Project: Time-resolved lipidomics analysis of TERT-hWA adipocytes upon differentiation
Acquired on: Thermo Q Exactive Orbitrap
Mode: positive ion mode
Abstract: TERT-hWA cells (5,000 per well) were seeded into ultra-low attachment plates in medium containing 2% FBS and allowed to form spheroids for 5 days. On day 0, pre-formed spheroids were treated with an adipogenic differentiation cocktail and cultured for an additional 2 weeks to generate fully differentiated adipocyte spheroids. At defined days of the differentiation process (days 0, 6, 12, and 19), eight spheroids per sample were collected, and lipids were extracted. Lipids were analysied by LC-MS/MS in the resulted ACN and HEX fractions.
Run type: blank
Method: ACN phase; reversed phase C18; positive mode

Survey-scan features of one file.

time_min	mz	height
2.54	333.2839	3.2e4
2.54	366.3218	3.1e4
2.54	293.2477	3.0e4
2.54	376.3426	2.9e4
2.54	271.1538	2.6e4
2.54	629.3704	2.1e4
2.58	419.2773	1.1e5
2.58	776.5737	1.1e5
2.58	353.2677	7.8e4
2.58	309.2044	7.5e4
2.58	305.2112	7.4e4
2.58	341.2666	7.4e4
2.58	311.2213	6.5e4
2.58	273.2246	3.1e4
2.58	291.2318	2.5e4
2.58	537.1668	2.2e4
2.58	348.2748	2.2e4
2.63	375.2510	1.2e5
2.63	265.1802	6.6e4
2.63	390.2983	6.6e4
2.63	368.3164	6.1e4
2.63	604.4426	3.2e4
2.63	746.5632	3.2e4
2.63	276.2618	2.9e4
2.63	318.1663	2.9e4
2.63	420.8118	2.8e4
2.63	488.7987	2.7e4
2.63	287.2005	2.3e4
2.63	460.7837	2.2e4
2.63	570.4243	2.2e4
2.63	350.3062	2.1e4
2.63	436.7976	2.1e4
2.67	480.3538	7.4e4
2.67	413.3741	6.0e4
2.67	330.3006	4.7e4
2.67	560.4166	4.5e4
2.67	352.2481	4.1e4
2.67	299.2584	3.3e4
2.67	285.2427	3.1e4
2.67	432.7988	3.0e4
2.67	295.9569	3.0e4
2.67	404.2650	2.5e4
2.71	310.8512	3.1e4
2.71	260.1497	1.8e4
2.76	348.8256	6.4e4
2.76	702.5374	6.0e4
2.76	516.3903	5.9e4
2.76	346.8805	4.1e4
2.76	344.3163	3.6e4
2.76	526.3974	3.1e4
2.76	311.2948	2.4e4
2.80	450.3219	8.7e4
2.80	472.3642	7.5e4
2.80	482.3701	4.3e4
2.80	390.7991	1.9e4
2.85	452.3377	8.0e4
2.85	283.1907	4.2e4
2.85	418.3533	3.6e4
2.85	284.8380	1.8e4
2.89	428.3378	6.3e4
2.89	436.3641	5.5e4
2.89	438.3442	4.7e4
2.89	378.3006	3.8e4
2.89	426.8019	2.2e4
2.89	458.7868	1.8e4
2.94	321.2423	7.3e4
2.94	615.4881	5.9e4
2.94	588.4112	4.7e4
2.94	380.1991	3.9e4
2.94	252.0504	3.0e4
2.94	378.8387	3.0e4
2.94	385.1542	2.9e4
2.94	315.2320	2.2e4
2.98	648.4689	8.6e4
2.98	412.3426	7.7e4
2.98	384.3113	6.2e4
2.98	430.8412	4.9e4
2.98	360.2388	2.1e4
2.98	394.2593	2.0e4
2.98	266.1966	2.0e4
3.03	571.4619	8.2e4
3.03	510.4009	6.6e4
3.03	426.3235	2.7e4
3.03	703.5403	2.2e4
3.07	392.3373	7.0e4
3.07	544.3854	6.2e4
3.07	362.8534	5.3e4
3.07	659.5144	3.2e4
3.07	356.3890	3.1e4
3.07	482.1549	2.4e4
3.07	314.2327	2.1e4
3.07	629.3696	2.1e4
3.12	323.2219	1.2e5
3.12	386.2907	1.0e5
3.12	415.3257	7.6e4
3.12	326.3057	2.5e4
3.12	400.1680	2.3e4
3.12	405.2640	2.3e4
3.16	502.3173	1.1e5
3.16	500.3592	7.8e4
